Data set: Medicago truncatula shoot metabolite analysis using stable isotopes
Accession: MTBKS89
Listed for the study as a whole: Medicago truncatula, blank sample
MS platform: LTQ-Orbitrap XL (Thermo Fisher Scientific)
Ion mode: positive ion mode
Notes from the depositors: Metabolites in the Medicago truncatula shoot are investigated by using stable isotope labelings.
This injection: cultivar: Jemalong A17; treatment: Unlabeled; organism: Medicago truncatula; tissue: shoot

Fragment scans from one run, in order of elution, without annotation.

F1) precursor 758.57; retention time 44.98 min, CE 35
{"data": [[281.02, 5], [315.35, 7], [381.31, 11], [391.08, 5], [425.33, 6], [443.49, 10], [465.43, 85], [466.35, 22], [478.32, 18], [488.22, 6], [496.31, 31], [497.65, 7], [500.47, 5], [501.81, 20], [502.68, 31], [504.22, 6], [531.71, 5], [533.33, 100], [534.11, 9], [534.74, 38], [583.49, 5], [595.64, 11], [599.55, 25], [600.59, 7], [603.50, 10], [607.02, 18], [647.79, 8], [658.21, 5], [662.00, 9], [697.86, 8], [713.68, 9], [714.55, 6], [722.60, 13], [727.99, 6], [739.79, 6], [741.07, 9]]}

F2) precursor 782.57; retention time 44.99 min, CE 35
{"data": [[406.94, 3], [479.43, 2], [502.49, 32], [520.45, 11], [598.50, 21], [599.64, 8], [701.28, 2], [721.10, 2], [722.35, 100], [723.44, 35], [736.58, 2], [763.50, 3], [764.64, 4]]}

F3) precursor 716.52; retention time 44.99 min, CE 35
{"data": [[575.52, 100]]}

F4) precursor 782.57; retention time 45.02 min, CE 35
{"data": [[502.45, 28], [520.43, 19], [597.51, 5], [598.63, 13], [599.68, 9], [641.47, 4], [642.71, 6], [721.57, 16], [722.43, 100], [723.52, 25], [763.96, 4]]}

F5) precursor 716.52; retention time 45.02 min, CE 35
{"data": [[575.49, 100]]}

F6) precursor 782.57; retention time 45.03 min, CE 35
{"data": [[317.40, 9], [320.58, 10], [321.33, 7], [375.55, 9], [395.67, 8], [401.06, 7], [431.07, 8], [445.45, 10], [446.12, 14], [502.51, 44], [503.34, 72], [507.05, 20], [509.66, 12], [520.64, 54], [521.36, 20], [527.45, 8], [530.49, 7], [541.22, 7], [553.29, 8], [569.04, 9], [585.98, 10], [586.70, 11], [611.52, 8], [642.40, 20], [683.21, 8], [685.56, 25], [692.45, 13], [698.60, 16], [701.98, 16], [706.69, 18], [720.42, 28], [723.36, 55], [724.41, 100], [751.44, 14], [763.60, 16], [765.44, 47]]}

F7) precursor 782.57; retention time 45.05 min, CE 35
{"data": [[324.31, 3], [401.04, 4], [451.35, 3], [470.18, 3], [474.62, 4], [478.72, 4], [479.87, 3], [483.81, 2], [502.51, 33], [520.43, 37], [556.21, 4], [565.64, 2], [575.35, 3], [576.58, 3], [584.87, 11], [597.70, 11], [598.57, 13], [599.64, 12], [609.48, 3], [628.83, 3], [635.54, 3], [718.52, 2], [721.91, 51], [722.59, 100], [723.50, 44], [763.20, 4], [764.73, 2]]}

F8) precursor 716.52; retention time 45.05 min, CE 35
{"data": [[575.51, 100]]}

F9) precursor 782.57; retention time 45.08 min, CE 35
{"data": [[316.39, 3], [344.41, 2], [502.39, 17], [520.43, 8], [553.39, 2], [556.53, 3], [584.98, 3], [598.54, 10], [599.47, 5], [641.23, 3], [722.33, 100], [723.53, 28], [736.66, 2]]}

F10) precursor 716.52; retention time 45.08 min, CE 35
{"data": [[575.52, 100]]}

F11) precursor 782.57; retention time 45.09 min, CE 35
{"data": [[341.36, 9], [347.32, 8], [415.18, 14], [421.49, 8], [443.32, 15], [445.59, 8], [447.45, 22], [475.21, 11], [485.58, 8], [501.51, 19], [502.47, 80], [503.63, 82], [511.51, 12], [520.50, 49], [521.46, 100], [527.51, 13], [554.49, 9], [556.27, 9], [583.38, 19], [586.73, 25], [600.54, 27], [611.77, 8], [662.11, 13], [669.46, 16], [671.94, 21], [685.76, 14], [705.49, 7], [706.59, 12], [720.13, 21], [722.32, 9], [723.41, 17], [724.49, 52], [745.84, 16], [747.70, 10], [765.07, 30], [767.00, 10]]}

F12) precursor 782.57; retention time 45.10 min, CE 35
{"data": [[502.34, 24], [520.44, 28], [556.12, 4], [576.55, 3], [584.87, 2], [598.54, 18], [599.53, 6], [641.32, 2], [721.74, 30], [722.41, 100], [723.37, 33], [725.52, 3], [763.55, 7], [764.58, 2]]}

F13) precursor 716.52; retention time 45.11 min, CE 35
{"data": [[575.54, 100]]}

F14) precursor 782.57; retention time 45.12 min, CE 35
{"data": [[253.08, 5], [271.18, 13], [273.28, 11], [338.07, 12], [351.62, 8], [385.18, 23], [390.23, 7], [395.33, 15], [428.52, 10], [433.46, 16], [444.56, 11], [469.62, 16], [502.41, 80], [503.51, 100], [504.30, 23], [511.08, 7], [519.40, 16], [520.37, 42], [521.26, 30], [545.05, 7], [555.49, 38], [586.64, 11], [600.46, 10], [608.67, 15], [611.25, 25], [623.64, 19], [629.83, 5], [639.66, 25], [663.57, 6], [671.49, 28], [698.63, 11], [722.50, 16], [723.52, 50], [724.60, 100], [740.06, 15], [765.36, 36]]}

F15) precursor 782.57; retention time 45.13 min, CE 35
{"data": [[311.93, 3], [333.42, 2], [334.70, 3], [501.88, 4], [502.48, 30], [520.53, 21], [555.49, 2], [556.41, 4], [557.23, 13], [598.58, 15], [599.57, 2], [721.53, 18], [722.44, 100], [723.40, 24], [729.88, 5], [737.26, 5], [749.56, 3], [764.71, 5]]}

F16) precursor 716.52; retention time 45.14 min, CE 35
{"data": [[575.51, 100]]}

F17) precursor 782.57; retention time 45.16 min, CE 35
{"data": [[502.51, 13], [520.27, 14], [521.33, 5], [556.54, 6], [598.55, 13], [599.55, 10], [678.62, 2], [721.27, 8], [722.40, 100], [723.53, 16], [764.50, 3]]}

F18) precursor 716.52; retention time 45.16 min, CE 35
{"data": [[575.50, 100]]}

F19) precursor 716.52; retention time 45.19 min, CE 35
{"data": [[575.54, 100]]}

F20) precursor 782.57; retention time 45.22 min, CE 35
{"data": [[411.29, 2], [502.43, 34], [520.54, 4], [597.98, 10], [598.64, 16], [599.58, 3], [721.67, 17], [722.41, 100], [723.44, 26], [763.69, 3]]}

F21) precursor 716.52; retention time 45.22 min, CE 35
{"data": [[575.51, 100]]}

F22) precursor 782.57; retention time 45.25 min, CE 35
{"data": [[365.29, 2], [401.32, 3], [421.26, 2], [468.39, 4], [502.36, 54], [503.16, 3], [504.61, 2], [505.57, 3], [511.46, 2], [520.44, 30], [556.49, 4], [598.53, 23], [599.53, 11], [625.52, 3], [655.35, 2], [663.59, 2], [695.74, 3], [709.37, 3], [721.80, 34], [722.43, 100], [723.46, 26], [737.91, 3], [764.72, 5]]}

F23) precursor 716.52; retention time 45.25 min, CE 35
{"data": [[575.48, 100]]}

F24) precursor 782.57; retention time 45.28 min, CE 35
{"data": [[473.76, 5], [502.41, 29], [513.41, 2], [520.38, 30], [553.39, 2], [557.52, 2], [584.84, 2], [597.75, 15], [598.58, 19], [607.07, 2], [607.78, 3], [640.25, 2], [684.09, 5], [695.42, 4], [719.70, 2], [721.33, 9], [722.40, 100], [723.55, 35], [730.65, 5], [737.51, 2], [746.62, 8], [747.73, 3], [755.44, 5], [764.56, 6]]}

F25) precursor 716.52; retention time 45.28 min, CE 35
{"data": [[575.52, 100]]}

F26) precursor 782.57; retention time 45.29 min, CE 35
{"data": [[223.19, 4], [255.36, 14], [259.70, 5], [265.17, 14], [291.40, 10], [316.23, 6], [333.64, 6], [361.66, 3], [377.43, 13], [379.46, 7], [387.26, 4], [399.19, 16], [435.74, 9], [453.15, 9], [491.32, 6], [502.50, 99], [503.53, 100], [520.45, 79], [521.45, 50], [563.29, 13], [565.37, 7], [586.85, 23], [593.72, 14], [598.76, 21], [611.47, 14], [638.39, 8], [669.66, 6], [699.37, 10], [723.66, 9], [724.61, 62], [739.30, 3], [743.14, 15], [747.73, 31], [753.38, 6], [765.63, 74], [766.63, 8]]}

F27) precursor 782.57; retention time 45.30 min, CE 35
{"data": [[502.39, 30], [503.39, 4], [515.60, 2], [520.50, 24], [527.85, 6], [576.55, 6], [597.74, 4], [598.37, 14], [599.40, 4], [604.98, 4], [651.15, 2], [721.65, 6], [722.35, 100], [723.41, 27], [764.69, 7]]}

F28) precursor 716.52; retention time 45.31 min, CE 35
{"data": [[575.52, 100]]}

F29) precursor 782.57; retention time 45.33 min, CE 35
{"data": [[502.39, 29], [520.35, 16], [523.48, 3], [585.88, 2], [598.47, 10], [599.70, 3], [624.13, 2], [721.41, 8], [722.44, 100], [723.50, 23], [730.45, 3]]}

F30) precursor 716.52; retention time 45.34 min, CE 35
{"data": [[575.47, 100]]}

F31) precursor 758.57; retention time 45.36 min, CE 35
{"data": [[243.43, 16], [327.31, 21], [333.74, 22], [334.97, 23], [369.44, 25], [387.39, 13], [389.14, 14], [461.19, 31], [463.30, 18], [465.49, 43], [466.47, 52], [467.10, 16], [479.46, 16], [496.41, 42], [502.54, 42], [503.54, 14], [507.50, 13], [533.55, 72], [534.79, 23], [543.21, 21], [561.39, 15], [585.54, 15], [587.88, 13], [599.80, 51], [600.61, 13], [608.30, 15], [610.40, 14], [617.72, 21], [627.48, 15], [659.73, 18], [679.77, 17], [697.47, 25], [721.53, 17], [738.79, 17], [739.58, 100], [740.89, 31]]}

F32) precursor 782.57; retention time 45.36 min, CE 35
{"data": [[500.79, 5], [501.57, 3], [502.52, 16], [520.39, 20], [576.70, 2], [598.55, 10], [599.49, 3], [619.12, 2], [683.68, 3], [722.39, 100], [723.54, 24], [763.71, 4]]}

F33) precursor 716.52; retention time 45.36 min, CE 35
{"data": [[575.53, 100]]}

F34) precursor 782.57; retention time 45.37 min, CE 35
{"data": [[273.15, 11], [305.36, 10], [315.29, 5], [333.45, 5], [336.58, 6], [345.69, 17], [349.50, 5], [422.98, 9], [429.39, 6], [486.98, 13], [494.77, 15], [499.26, 12], [502.42, 65], [503.46, 100], [513.46, 9], [521.27, 78], [535.68, 5], [551.69, 25], [555.57, 6], [582.77, 7], [586.54, 5], [600.71, 12], [608.52, 11], [621.37, 13], [639.94, 9], [674.63, 17], [693.17, 7], [694.48, 4], [695.48, 14], [701.40, 7], [709.31, 10], [723.28, 18], [724.46, 44], [725.45, 21], [736.97, 11], [751.60, 23]]}

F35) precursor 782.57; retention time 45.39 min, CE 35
{"data": [[300.01, 2], [479.28, 2], [497.30, 2], [502.45, 39], [514.40, 3], [520.43, 24], [538.35, 3], [584.50, 5], [598.59, 8], [599.51, 14], [610.86, 2], [615.90, 2], [625.64, 6], [684.43, 5], [721.43, 20], [722.43, 100], [723.54, 20], [764.63, 4]]}

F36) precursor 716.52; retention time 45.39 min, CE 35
{"data": [[575.52, 100]]}

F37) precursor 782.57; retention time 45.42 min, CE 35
{"data": [[399.03, 5], [424.48, 2], [434.56, 5], [443.41, 2], [485.38, 8], [502.37, 47], [520.39, 20], [574.59, 4], [597.45, 3], [598.48, 16], [599.58, 14], [641.40, 14], [681.58, 3], [683.52, 7], [692.78, 3], [720.67, 5], [721.96, 53], [722.61, 100], [723.57, 44], [763.81, 5]]}

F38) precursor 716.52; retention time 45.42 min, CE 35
{"data": [[575.51, 100]]}

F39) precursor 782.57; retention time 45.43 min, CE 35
{"data": [[271.98, 5], [278.42, 17], [333.34, 12], [368.51, 5], [374.31, 4], [438.50, 7], [461.25, 19], [463.73, 6], [465.47, 4], [467.47, 9], [481.43, 4], [497.65, 12], [502.39, 82], [503.41, 80], [517.64, 8], [520.52, 23], [521.63, 74], [543.56, 10], [551.42, 5], [555.46, 17], [563.75, 9], [586.65, 30], [591.65, 6], [600.53, 15], [604.68, 17], [608.89, 9], [612.00, 13], [637.43, 11], [653.62, 12], [667.45, 14], [679.28, 15], [715.72, 7], [723.47, 36], [724.61, 100], [735.49, 3], [764.15, 10]]}

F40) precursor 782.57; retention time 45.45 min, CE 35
{"data": [[385.22, 2], [447.23, 4], [449.60, 2], [502.32, 45], [520.30, 10], [523.59, 3], [585.80, 5], [590.34, 5], [598.27, 8], [598.91, 3], [599.61, 4], [607.83, 4], [661.73, 5], [670.72, 2], [679.49, 3], [693.13, 3], [721.58, 20], [722.49, 100], [723.48, 13], [737.64, 3], [746.28, 3], [750.45, 2], [763.34, 2], [764.47, 6]]}
